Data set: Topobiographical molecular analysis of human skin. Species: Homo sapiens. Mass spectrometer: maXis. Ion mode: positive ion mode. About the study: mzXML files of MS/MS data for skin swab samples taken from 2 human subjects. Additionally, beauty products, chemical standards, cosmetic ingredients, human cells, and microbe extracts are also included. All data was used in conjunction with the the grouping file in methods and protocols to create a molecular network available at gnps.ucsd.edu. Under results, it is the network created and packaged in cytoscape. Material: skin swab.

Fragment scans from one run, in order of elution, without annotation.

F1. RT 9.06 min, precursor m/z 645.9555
115.1123; 11.1
121.1045; 6.8
157.1269; 6.1
173.1527; 21.7
185.1379; 6.3
227.1922; 6.1
237.0886; 6.1
267.2478; 7.3
283.2539; 6.8
309.2005; 7.3
338.2222; 6.1
387.2059; 6.1
391.2459; 6.6
561.4436; 8.6
618.4871; 6.3
626.9510; 9.3
637.4373; 9.9
637.9410; 16.9
638.4359; 7.6
640.4640; 6.1
640.9843; 8.3
641.9476; 11.9
642.4461; 34.6
642.9422; 7.1
643.4720; 18.2
645.9542; 100.0

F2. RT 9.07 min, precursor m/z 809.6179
113.1339; 9.7
115.0722; 12.8
115.1165; 9.0
145.1215; 7.6
151.1513; 8.3
155.1048; 8.3
157.1271; 7.2
173.1202; 7.9
173.1539; 37.9
174.1566; 11.0
175.1354; 8.3
216.1432; 7.9
231.1965; 16.2
232.2000; 7.6
270.2269; 7.9
281.2422; 7.9
283.2615; 12.1
298.7440; 8.3
327.7486; 7.9
367.2706; 9.0
416.3199; 8.3
420.3170; 7.2
423.3446; 7.2
523.4834; 7.6
640.4390; 18.3
640.9449; 9.7
647.8057; 7.6
732.4666; 7.2
801.0698; 13.5
805.6883; 7.9
805.8350; 7.2
807.4936; 12.1
809.6152; 100.0

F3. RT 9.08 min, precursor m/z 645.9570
115.1113; 10.4
173.1534; 24.9
193.1682; 6.3
232.1910; 6.5
281.2540; 6.0
298.7441; 6.8
309.9991; 6.3
322.2827; 5.8
329.2043; 5.8
495.3286; 6.5
503.2914; 9.7
519.3522; 6.3
541.8832; 6.3
631.5443; 6.8
635.4926; 6.0
637.4496; 5.8
637.9362; 6.5
638.4539; 9.7
640.9907; 8.0
641.9486; 18.4
642.4580; 16.9
642.9529; 19.3
643.4654; 7.7
645.9531; 100.0

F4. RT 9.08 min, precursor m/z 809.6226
99.0784; 6.0
115.0793; 8.0
115.1097; 25.0
117.0874; 9.7
123.1191; 6.0
167.1842; 6.5
173.1529; 29.0
175.1339; 11.4
187.1016; 7.7
199.1156; 6.2
209.1391; 6.2
231.1918; 7.7
237.1982; 7.1
281.2489; 8.5
300.2890; 6.0
308.2444; 6.8
387.2411; 7.7
465.3407; 7.4
551.4170; 6.5
603.4205; 8.0
621.4198; 7.4
640.4517; 12.5
640.9437; 11.1
641.4454; 7.1
681.3899; 6.0
725.8954; 6.0
725.9865; 6.2
751.0879; 6.8
795.2204; 6.5
801.5976; 6.0
805.6658; 6.0
806.5751; 9.9
807.9529; 7.1
809.6152; 100.0

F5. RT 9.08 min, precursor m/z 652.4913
115.1098; 14.9
117.0900; 18.9
131.0819; 7.6
135.1233; 7.9
157.0995; 7.6
173.1527; 19.9
175.1324; 10.3
237.1829; 7.0
242.1876; 7.9
243.1694; 7.0
253.2738; 7.3
337.1033; 15.9
506.9313; 7.3
626.9711; 10.9
627.4763; 7.6
641.4857; 8.9
643.1133; 7.3
648.9353; 24.5
649.0073; 12.2
649.4253; 44.0
649.5079; 100.0
649.7757; 7.0
649.9404; 7.0
650.0049; 70.5
650.2053; 7.0
650.4295; 10.3
650.5040; 36.1
650.5869; 7.6
652.4871; 64.6

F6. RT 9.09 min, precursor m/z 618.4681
97.1003; 9.2
115.1099; 48.0
117.0916; 23.7
157.1169; 8.5
173.1150; 10.2
173.1540; 100.0
174.1565; 16.6
175.1316; 24.0
203.1608; 13.8
231.1941; 37.1
232.1972; 19.4
233.1752; 44.9
261.2104; 9.9
289.2424; 20.8
290.7402; 8.5
291.2163; 32.5
292.2177; 14.5
319.7500; 10.2
327.7558; 8.5
347.2774; 10.6
349.2575; 19.8
351.2572; 12.0
381.7404; 9.5
407.2963; 26.5
465.3407; 14.1
503.3433; 9.2
523.3831; 11.7
541.3997; 9.9
581.4297; 10.2
582.4396; 9.5
599.4429; 10.6
615.9280; 34.3
616.4455; 30.7
616.9512; 9.2

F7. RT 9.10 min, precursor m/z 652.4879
109.1019; 8.0
115.0708; 9.5
115.1177; 9.1
116.1164; 8.0
117.0902; 15.9
173.1572; 15.5
189.1003; 8.0
231.1923; 9.5
236.2316; 8.7
262.0304; 9.9
269.7231; 8.7
291.2150; 8.0
337.0883; 8.7
337.1102; 13.6
339.1150; 10.6
342.2451; 9.9
512.3981; 10.2
555.2988; 8.3
626.9719; 9.1
628.0069; 8.7
640.9981; 13.3
641.4916; 16.3
641.9995; 14.8
642.5740; 10.2
646.4453; 18.6
648.4227; 15.5
648.9324; 37.5
649.4343; 39.4
649.5068; 100.0
649.9250; 14.0
650.0037; 78.0
650.1260; 9.9
650.5097; 53.4
650.8068; 8.3
650.9633; 10.6
652.4825; 60.6

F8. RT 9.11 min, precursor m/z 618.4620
114.8618; 9.2
115.1098; 15.8
116.1168; 14.5
117.0902; 59.7
173.1540; 100.0
174.1552; 26.7
175.1330; 41.3
176.1392; 15.2
183.1791; 10.6
204.1576; 8.9
231.1931; 56.4
232.1937; 15.8
233.1751; 31.0
270.2163; 8.9
272.7058; 8.9
283.2773; 8.6
289.2366; 10.6
291.2162; 16.5
319.2418; 12.5
349.2557; 41.6
350.2451; 11.6
407.2973; 30.0
411.9099; 9.6
465.3487; 13.9
466.3478; 10.6
523.3824; 17.2
524.3987; 9.6
581.4500; 8.6
599.4349; 10.9
611.1075; 8.9
613.7299; 9.2
615.4613; 12.9
615.9515; 9.9
616.4349; 13.9
616.9413; 9.2

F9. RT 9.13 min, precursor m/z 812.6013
115.0786; 3.0
115.1114; 7.0
117.0907; 6.8
173.1532; 13.2
174.1565; 2.8
175.1351; 3.2
185.1325; 3.2
231.1941; 5.8
233.1736; 4.3
269.7115; 2.5
289.2314; 2.1
291.2173; 1.9
337.1024; 2.0
387.2775; 2.0
486.3361; 2.1
801.5937; 2.2
802.0955; 2.0
808.5995; 1.9
809.6143; 66.9
809.9601; 2.0
810.1174; 100.0
810.3999; 2.0
810.4672; 3.3
810.6180; 36.0
810.7365; 3.9
812.5948; 74.3

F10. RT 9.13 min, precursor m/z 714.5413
115.0714; 7.1
117.0907; 6.8
157.1217; 16.6
169.1566; 7.8
180.1351; 8.1
261.1866; 6.8
272.1940; 7.5
309.2366; 6.8
327.2090; 9.7
331.2566; 7.1
358.2699; 7.5
377.1954; 13.3
425.3069; 7.1
473.8368; 7.8
517.3652; 7.1
545.3739; 7.8
549.4487; 6.8
640.4551; 14.6
640.9322; 13.0
641.4055; 9.1
642.4330; 6.8
660.3037; 7.5
711.0118; 9.1
711.1655; 8.1
711.4254; 7.5
711.5443; 18.2
711.9186; 7.1
711.9864; 18.2
712.2316; 8.1
712.4933; 15.3
712.6129; 8.4
712.8489; 13.0
713.0081; 12.0
714.5393; 100.0

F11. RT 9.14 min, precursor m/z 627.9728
115.1115; 37.9
117.0916; 32.9
157.1258; 9.6
173.1546; 100.0
174.1586; 23.0
175.1310; 23.3
214.1543; 12.0
231.1936; 36.0
233.1777; 22.8
241.2000; 11.3
243.1747; 18.0
249.2044; 12.7
251.1872; 12.0
269.7179; 53.9
270.2205; 30.4
272.1957; 19.4
289.2401; 17.7
291.2275; 10.8
298.7408; 17.3
299.2425; 11.0
327.7607; 19.2
330.2439; 12.7
330.7382; 11.5
347.2766; 19.4
356.7830; 19.4
394.8091; 10.8
414.8141; 16.8
429.2805; 10.1
445.3138; 13.9
512.3907; 11.0
554.4223; 10.8
561.3917; 10.8
561.4479; 11.5
625.1279; 10.5
625.9241; 14.6
627.9792; 63.1

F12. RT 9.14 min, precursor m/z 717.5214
101.0933; 10.5
111.0434; 9.7
157.1236; 30.6
158.1292; 9.7
177.0914; 15.7
177.1351; 9.3
215.1622; 14.1
227.1983; 8.9
247.0447; 8.9
261.1141; 12.5
273.1986; 10.5
283.2589; 12.1
291.2012; 9.3
292.2337; 15.3
295.1867; 12.5
319.7572; 9.3
328.2708; 10.9
378.1890; 8.9
545.3672; 17.3
597.2973; 8.9
598.9505; 8.9
640.4306; 21.0
640.9322; 17.3
654.5129; 9.3
682.9271; 8.9
693.1380; 10.5
707.0282; 9.3
714.0421; 11.7
714.5353; 65.3
714.6091; 10.5
715.0363; 100.0
715.1982; 10.1
715.5430; 51.6
715.6368; 8.9
715.8282; 9.7

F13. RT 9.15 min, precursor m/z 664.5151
107.9648; 9.8
110.1052; 10.6
129.9893; 17.1
159.1395; 13.4
173.1547; 24.0
174.1554; 10.6
175.1299; 13.0
199.1715; 18.7
212.0705; 10.2
227.2000; 17.9
228.2108; 12.6
270.2295; 10.6
282.2469; 9.8
299.0536; 10.2
322.2079; 10.6
348.9127; 11.0
357.2772; 9.8
395.2992; 10.6
442.3818; 9.8
444.8818; 13.0
495.2614; 9.4
551.3239; 13.8
626.4337; 9.8
656.0085; 15.0
656.4885; 15.9
656.9891; 14.2
657.7762; 9.8
657.8233; 9.4
659.1294; 11.4
661.5544; 13.0
661.9790; 13.8
662.1699; 9.8
662.4666; 15.0
662.6714; 10.2
662.8375; 11.4
664.5081; 100.0

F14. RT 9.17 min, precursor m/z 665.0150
99.0804; 3.9
115.1120; 9.0
117.0893; 9.5
135.0979; 4.1
171.1404; 5.8
173.1510; 8.7
214.1514; 4.1
231.1936; 6.0
269.7158; 4.1
291.2115; 3.9
298.7440; 4.3
309.2329; 6.5
351.2336; 3.9
369.2564; 5.4
383.2568; 4.4
383.3503; 4.6
495.2650; 6.1
591.9207; 4.6
638.4279; 4.4
646.1824; 3.9
655.9936; 6.1
656.5048; 8.0
656.8239; 5.3
656.9933; 5.6
657.4813; 5.1
658.8024; 4.3
659.1545; 6.6
663.4669; 6.5
665.0093; 100.0

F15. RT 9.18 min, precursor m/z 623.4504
115.1132; 15.0
117.0916; 13.2
139.1135; 9.4
157.1318; 12.0
173.1522; 14.3
174.1571; 14.7
233.1766; 15.4
238.1729; 9.4
266.2244; 8.6
269.7184; 11.7
286.1984; 9.0
298.7362; 8.3
299.2425; 9.8
308.2164; 10.5
320.2372; 10.2
327.7677; 14.3
347.2839; 9.4
356.7661; 8.3
366.2883; 9.4
415.3144; 8.6
516.7185; 8.6
608.3190; 8.6
618.1756; 8.3
620.2535; 8.6
620.3426; 8.3
620.4670; 100.0
620.6150; 8.6
620.9686; 97.8
621.4634; 52.2
623.4514; 45.1

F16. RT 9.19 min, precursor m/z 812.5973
101.0948; 2.4
115.0750; 2.7
115.1113; 17.3
116.1140; 2.7
117.0919; 8.9
118.0935; 3.3
173.1531; 18.0
174.1592; 2.4
175.1306; 4.3
231.1969; 6.8
269.7185; 4.5
289.2390; 3.1
298.7424; 4.7
313.1946; 2.4
371.2393; 3.4
429.2775; 3.5
498.3791; 2.5
659.4680; 3.8
801.0961; 7.8
801.6083; 3.2
809.0919; 2.4
809.6138; 88.1
809.9461; 2.5
810.1151; 100.0
810.4490; 3.1
810.6162; 67.0
810.8729; 2.2
812.5944; 65.8

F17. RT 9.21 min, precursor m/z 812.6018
115.0738; 2.2
115.1113; 12.7
116.1153; 3.2
117.0914; 10.6
118.0952; 3.1
159.1392; 2.2
173.1528; 16.1
174.1549; 2.7
175.1313; 5.3
231.1966; 6.8
232.1997; 2.0
233.1727; 4.4
244.1934; 1.8
291.2154; 2.0
365.1266; 3.0
429.2906; 2.1
795.5475; 3.4
801.5985; 5.0
802.1017; 1.9
808.6088; 2.2
809.4095; 2.1
809.6158; 100.0
810.1149; 95.3
810.2604; 2.9
810.6185; 73.1
810.9175; 2.0
812.5964; 65.8

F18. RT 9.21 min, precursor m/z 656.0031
115.1124; 86.8
117.0906; 65.8
121.0978; 34.2
124.0761; 40.8
157.1242; 51.3
173.1536; 100.0
175.1338; 57.9
208.9261; 30.2
231.1940; 56.6
232.1924; 44.7
233.1763; 85.5
241.2062; 42.1
261.1876; 35.5
269.7172; 56.6
269.7522; 35.5
270.2193; 34.2
272.2002; 32.9
281.2453; 36.8
289.2374; 35.5
298.7404; 56.6
299.2418; 35.5
327.7574; 46.0
328.2659; 35.5
357.2842; 47.4
385.7828; 32.9
405.3266; 50.0
407.2951; 40.8
463.3481; 40.8
465.3445; 39.5
504.4003; 32.9
545.3593; 32.9
647.4510; 34.2
652.9986; 34.2
653.5000; 36.8
653.9693; 39.5
654.5021; 40.8

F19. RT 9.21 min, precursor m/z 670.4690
115.1125; 4.2
116.1123; 2.4
117.0929; 2.2
173.1546; 6.9
185.1323; 2.0
243.1690; 3.3
283.2594; 2.2
289.2434; 2.5
290.2350; 2.5
301.7238; 2.7
311.2151; 2.2
313.1983; 2.0
359.7716; 2.1
389.2643; 2.1
543.3914; 2.0
658.4698; 2.2
658.9733; 4.2
659.4818; 3.2
660.4818; 2.1
666.5098; 2.2
666.6890; 2.1
666.9877; 77.6
667.4883; 100.0
667.9913; 53.8
668.4906; 22.9
670.4665; 27.3

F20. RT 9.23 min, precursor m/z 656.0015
108.0825; 4.5
115.1116; 15.4
117.0919; 13.8
157.1209; 5.6
159.1363; 6.6
173.1526; 43.6
174.1583; 5.0
175.1343; 11.4
212.1700; 4.6
231.1962; 24.0
232.1981; 5.6
233.1730; 12.2
234.1809; 5.0
269.7188; 28.7
272.1960; 9.9
289.2390; 16.5
298.7380; 12.3
299.2423; 6.1
327.7611; 13.0
330.7391; 4.6
347.2816; 5.0
359.2638; 5.6
369.2672; 5.6
385.7971; 5.4
388.7840; 6.6
443.8379; 6.1
445.3152; 5.6
463.3597; 4.8
525.4001; 4.6
531.4236; 5.3
589.9486; 6.4
601.4297; 5.6
647.4949; 5.1
653.5048; 4.8
654.4695; 5.6
655.9959; 100.0

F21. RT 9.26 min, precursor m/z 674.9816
115.1107; 16.2
117.0928; 6.3
173.1539; 10.4
231.1964; 9.9
232.1302; 6.8
255.2249; 8.9
269.2431; 5.6
347.2764; 7.8
367.2742; 6.1
415.2635; 8.1
590.4665; 5.6
666.4607; 7.3
666.9679; 10.6
667.4514; 8.4
669.9909; 13.2
670.9688; 27.9
671.4658; 28.3
671.9647; 9.6
672.0198; 9.4
672.4823; 7.8
672.5188; 12.9
674.9727; 100.0

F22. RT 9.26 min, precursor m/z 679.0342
118.0931; 13.1
173.1554; 20.1
177.0900; 6.7
213.1255; 7.3
217.1819; 7.0
227.2070; 12.2
231.1861; 6.7
251.1802; 6.7
255.2308; 26.8
256.2343; 10.4
261.2134; 7.3
281.1820; 7.6
291.2134; 7.9
365.1411; 12.8
495.2598; 8.5
582.3672; 8.2
635.6425; 6.7
663.4465; 13.7
669.9863; 10.1
670.5170; 10.4
674.9763; 22.3
675.4772; 40.3
675.9716; 36.9
676.4735; 14.0
676.5944; 7.6
676.9331; 10.7
676.9854; 17.1
677.4542; 85.7
679.0280; 100.0

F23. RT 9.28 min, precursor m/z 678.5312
115.1105; 4.4
173.1501; 7.9
194.9517; 3.9
233.1697; 9.2
255.2298; 6.9
284.2642; 4.0
297.2801; 7.3
298.7370; 3.9
348.2895; 4.0
365.1321; 9.0
405.3157; 5.5
523.3466; 4.4
607.4069; 3.9
657.5166; 4.5
663.4468; 7.4
664.4519; 4.5
666.9579; 5.5
667.9783; 4.5
670.0161; 5.8
670.9979; 5.5
674.9756; 45.4
675.4729; 58.0
675.5573; 4.4
675.9754; 29.6
676.4706; 17.1
676.9721; 5.3
678.5286; 100.0

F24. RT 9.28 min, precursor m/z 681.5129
117.0917; 5.5
141.1185; 5.3
173.1539; 8.6
255.2310; 10.4
297.2761; 8.4
298.2839; 7.0
298.7336; 5.5
299.2458; 5.5
327.7520; 4.8
328.7642; 5.3
333.2639; 5.1
337.0991; 7.5
365.1390; 10.4
371.1594; 5.1
422.3695; 5.3
444.3362; 5.1
552.3109; 5.5
552.3492; 8.1
655.9871; 16.3
656.4108; 5.9
657.9602; 5.3
663.4518; 10.4
670.0268; 6.8
670.5179; 5.7
677.4396; 8.6
677.5382; 5.1
677.9565; 20.0
678.4560; 33.9
678.5252; 85.3
678.9695; 22.0
679.0255; 100.0
679.4587; 9.0
679.5264; 51.8
679.5985; 7.7
679.8253; 5.1

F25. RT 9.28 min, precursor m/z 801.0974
136.1049; 7.8
173.1547; 32.6
174.1549; 7.5
175.1320; 17.3
199.1322; 8.5
217.1116; 7.5
231.1955; 18.4
233.1796; 11.6
269.7294; 9.2
270.2184; 9.9
272.1937; 8.2
289.2387; 12.6
298.7385; 11.2
330.2402; 8.5
347.2808; 8.8
385.7938; 13.9
386.3063; 8.8
446.3165; 8.5
465.3404; 7.8
481.8721; 10.2
505.3207; 10.2
543.3950; 12.9
562.4424; 8.8
604.4607; 8.8
669.9704; 17.0
670.4349; 7.8
677.4716; 9.9
687.9807; 8.5
705.0120; 7.8
780.5597; 9.5
782.2993; 8.5
793.0908; 7.8
798.4995; 8.8
799.0892; 12.6
799.5162; 14.3
801.0981; 100.0

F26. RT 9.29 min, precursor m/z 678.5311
115.1112; 11.4
123.1144; 4.0
158.1327; 4.6
173.1545; 8.2
174.1610; 3.9
255.2294; 6.6
280.1869; 4.2
283.2685; 4.6
289.2367; 7.6
297.2707; 7.1
337.1021; 5.1
365.1374; 7.3
379.8197; 4.0
495.2758; 5.7
551.3254; 5.4
590.4990; 5.7
635.4419; 4.5
663.4495; 8.8
666.4396; 6.3
666.4713; 5.7
666.9549; 9.4
667.4799; 9.3
674.9733; 48.7
675.4743; 66.5
675.9756; 38.8
676.4737; 18.7
676.7524; 3.9
676.9691; 7.7
678.5256; 100.0

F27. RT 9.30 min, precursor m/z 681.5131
115.1104; 11.6
173.1538; 13.8
232.1992; 9.1
269.7228; 5.4
297.2745; 10.0
313.1925; 5.4
338.1171; 5.0
360.9425; 5.7
365.1338; 6.3
366.1290; 8.2
408.8245; 5.9
495.2642; 5.7
551.3179; 7.0
604.3385; 5.2
655.9881; 8.2
656.4821; 7.7
663.4665; 8.6
664.5040; 5.4
669.8448; 5.2
670.5112; 6.6
671.0132; 8.6
674.8556; 5.9
677.4523; 9.3
677.9537; 35.8
678.1420; 5.9
678.4547; 17.7
678.5251; 100.0
678.8694; 6.8
678.9570; 5.0
679.0237; 74.2
679.1492; 5.4
679.3824; 5.9
679.4706; 12.5
679.5286; 28.1
679.8022; 5.2

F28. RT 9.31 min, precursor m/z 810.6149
115.1124; 9.8
117.0906; 11.3
157.1282; 1.9
173.1530; 21.4
175.1321; 4.3
175.1587; 2.1
217.1791; 1.9
231.1949; 13.7
232.1957; 2.0
233.1763; 4.6
234.1817; 2.3
269.7184; 2.6
289.2402; 4.5
298.7416; 3.3
369.2607; 2.2
429.2841; 2.5
443.8356; 2.1
562.4050; 1.9
659.4710; 1.9
669.9631; 2.5
801.1015; 4.0
801.6009; 6.0
802.1191; 2.5
807.8906; 2.1
808.6089; 2.5
810.6185; 100.0

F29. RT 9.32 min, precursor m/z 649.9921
115.0771; 15.1
115.1122; 34.2
117.0911; 33.6
142.0838; 15.1
157.1334; 20.4
173.1528; 100.0
175.1325; 46.1
229.1442; 15.8
231.1965; 45.4
233.1737; 35.5
255.2337; 23.7
261.2071; 28.3
267.2992; 15.8
272.1971; 15.8
289.2417; 23.7
290.2286; 18.4
291.2159; 16.5
291.7173; 15.8
299.2219; 15.1
349.2557; 23.0
350.2668; 17.1
359.2563; 16.5
386.8264; 15.1
403.3401; 17.1
405.3166; 25.0
407.2938; 18.4
438.8051; 14.5
465.3381; 18.4
472.8071; 19.1
559.6784; 15.8
591.4321; 15.1
641.1132; 15.1
647.4380; 40.8
647.4860; 20.4
648.4854; 21.0
649.9890; 97.4

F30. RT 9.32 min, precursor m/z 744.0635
107.0762; 12.2
117.0916; 12.2
131.0819; 20.1
157.1257; 27.4
159.1419; 12.2
173.1489; 10.3
175.1298; 10.3
241.0706; 11.3
243.1942; 11.3
281.2455; 10.8
319.7321; 10.8
323.2649; 11.3
405.9596; 10.8
415.8170; 13.2
489.2939; 16.7
663.4901; 10.3
666.9976; 16.7
669.4698; 19.6
669.9168; 10.8
669.9705; 16.7
734.0655; 11.3
738.0410; 10.8
739.3484; 10.8
740.4841; 12.7
740.6411; 13.7
740.9443; 11.3
741.0214; 33.8
741.1714; 14.2
741.5253; 14.7
741.8699; 11.3
742.0297; 10.3
742.4359; 10.3
744.0581; 100.0

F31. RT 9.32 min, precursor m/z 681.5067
115.1126; 12.1
133.0834; 7.4
139.0338; 7.8
155.1345; 8.2
159.0943; 7.8
173.1542; 23.8
231.1970; 7.8
239.1096; 9.6
327.7486; 8.2
334.2860; 8.2
379.2545; 14.5
401.3182; 7.8
415.8210; 9.9
465.3406; 8.5
498.4307; 9.2
540.4216; 9.9
551.3329; 10.3
552.3425; 7.8
607.3913; 8.5
655.9832; 15.2
657.0073; 9.9
660.9882; 7.8
663.4511; 16.0
664.4677; 8.9
670.5027; 9.6
677.2909; 11.0
677.4494; 8.9
677.9564; 17.4
678.4544; 38.3
678.5231; 100.0
678.6432; 7.8
678.9490; 7.8
679.0246; 100.0
679.4539; 14.2
679.5253; 36.5
681.5042; 39.7

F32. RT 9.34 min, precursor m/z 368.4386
118.9699; 26.6
145.0976; 30.4
160.1217; 30.4
253.9104; 24.0
366.1420; 100.0
366.3495; 27.9
366.4036; 29.1

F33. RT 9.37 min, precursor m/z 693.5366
97.1054; 6.2
115.1136; 5.9
117.0911; 9.3
173.1555; 13.3
174.1603; 7.4
231.1947; 6.8
233.1693; 5.9
255.1505; 6.2
297.2863; 6.2
298.7442; 13.0
302.9409; 6.5
328.2816; 9.9
394.2287; 6.2
460.9894; 6.5
579.3683; 5.9
685.0203; 17.8
685.5059; 9.3
686.0148; 6.8
689.4661; 6.2
690.4705; 7.9
690.5338; 7.1
690.9467; 6.2
691.1296; 7.1
691.5085; 24.4
692.0051; 6.2
693.5316; 100.0

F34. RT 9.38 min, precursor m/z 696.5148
115.1106; 8.9
116.1225; 4.5
173.1531; 17.0
175.1357; 5.1
203.1816; 4.5
227.2059; 6.2
231.1982; 5.5
232.1850; 4.6
233.1755; 10.1
259.2029; 4.1
269.7215; 6.5
272.1940; 5.0
289.2328; 8.4
297.2924; 4.1
298.7439; 4.1
301.2235; 4.6
389.2364; 4.1
445.3179; 6.0
466.3536; 4.3
494.6653; 4.8
685.0210; 5.7
685.5139; 6.2
687.5109; 5.8
688.0068; 5.8
693.5302; 100.0
694.0333; 88.2
694.5371; 39.8
696.5084; 54.7

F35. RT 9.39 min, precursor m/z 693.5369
115.1127; 3.6
117.0899; 4.0
173.1537; 5.3
174.1586; 3.1
175.1332; 1.8
227.1984; 1.8
231.1946; 3.5
270.2176; 1.5
270.7135; 1.5
447.3105; 1.5
480.3901; 1.6
679.4537; 1.6
685.0179; 10.2
685.5121; 7.7
686.0228; 3.0
686.5435; 2.3
687.3665; 2.0
687.4967; 2.8
687.9987; 2.9
690.0035; 1.6
690.4467; 1.8
690.4861; 1.9
691.5086; 4.0
692.0107; 2.1
693.5326; 100.0

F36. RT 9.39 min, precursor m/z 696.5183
108.0847; 5.0
115.1117; 8.9
117.0895; 8.9
173.1536; 12.5
174.1591; 7.4
175.1291; 6.3
227.2074; 4.6
233.1706; 2.9
249.2088; 5.1
269.7180; 3.6
301.2719; 3.0
649.5887; 3.4
662.5180; 3.0
685.0128; 7.6
685.5174; 10.9
686.0219; 6.4
687.4979; 5.6
692.4982; 3.6
692.6480; 3.1
692.7998; 3.0
693.5304; 100.0
694.0344; 81.5
694.1456; 3.0
694.5364; 49.6
696.5103; 57.6

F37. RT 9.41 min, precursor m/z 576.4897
107.0866; 11.9
112.0855; 7.8
121.1002; 8.2
175.1272; 8.2
188.1120; 7.8
199.0932; 8.6
199.1625; 9.4
205.1561; 7.8
221.1409; 9.0
227.2004; 100.0
227.2733; 8.6
228.1986; 12.7
229.2027; 5.3
254.1860; 9.8
255.2330; 7.4
272.1514; 8.2
283.2598; 7.0
307.2610; 8.6
314.2846; 9.0
324.2954; 7.8
500.4038; 7.8
508.3964; 10.2
531.3615; 12.7
559.4575; 6.6
573.4460; 8.2
574.3021; 8.6
574.4206; 6.1

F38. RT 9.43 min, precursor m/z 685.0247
115.1116; 18.3
117.0906; 24.3
173.1528; 41.1
174.1582; 17.1
175.1322; 11.8
231.1976; 22.1
232.2022; 8.7
233.1751; 12.7
234.1783; 11.5
241.0698; 9.4
250.2047; 10.6
269.7190; 23.6
272.1947; 10.3
282.2035; 7.9
283.2578; 7.5
289.2380; 8.4
290.2309; 8.7
291.2166; 16.8
298.7406; 17.6
299.2469; 12.0
301.2227; 8.2
308.2436; 10.1
309.2347; 8.2
327.7595; 13.9
328.2687; 10.1
330.2393; 17.3
347.2722; 8.9
349.2656; 7.2
356.7792; 16.8
357.2870; 7.5
365.7788; 8.4
473.8715; 8.2
682.1789; 9.4
682.4746; 9.1
683.5023; 19.2
685.0178; 100.0

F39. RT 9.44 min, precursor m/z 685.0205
101.0975; 4.9
115.1122; 13.1
117.0904; 11.0
173.1534; 28.6
174.1574; 8.2
175.1334; 12.3
231.1967; 19.0
232.1987; 4.9
233.1720; 18.3
251.1806; 3.8
269.7198; 17.6
270.2187; 3.6
271.2143; 3.6
272.2019; 5.0
289.2381; 10.1
291.2160; 6.0
298.7405; 18.1
299.2396; 7.5
299.7397; 3.9
301.2150; 5.7
327.7632; 9.3
328.7467; 4.1
330.2371; 6.4
347.2799; 3.5
349.2533; 3.8
356.7866; 7.5
385.8074; 9.1
395.8097; 3.6
405.3174; 4.6
414.8233; 5.0
446.3281; 3.4
543.3923; 5.1
621.4214; 3.4
682.1687; 5.1
683.4864; 3.9
685.0176; 100.0

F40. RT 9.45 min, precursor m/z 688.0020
115.1117; 26.9
117.0908; 22.5
118.0941; 8.3
173.1532; 50.3
174.1575; 9.2
175.1326; 25.6
214.1512; 8.3
231.1920; 43.6
232.1969; 11.4
233.1738; 28.0
241.1951; 14.7
243.1786; 9.4
250.2041; 8.8
269.7200; 23.2
270.2252; 11.2
272.1995; 13.8
289.2364; 13.1
291.2106; 8.5
298.7412; 36.5
301.2169; 17.7
327.7621; 13.6
330.7368; 11.6
336.7688; 8.5
347.2820; 16.0
349.2572; 10.5
356.7854; 12.5
369.2626; 8.5
429.2878; 9.2
430.2899; 9.6
443.8468; 10.1
444.3621; 8.3
503.3497; 10.1
685.0190; 100.0
685.5189; 64.1
686.0201; 45.7
687.9985; 34.1
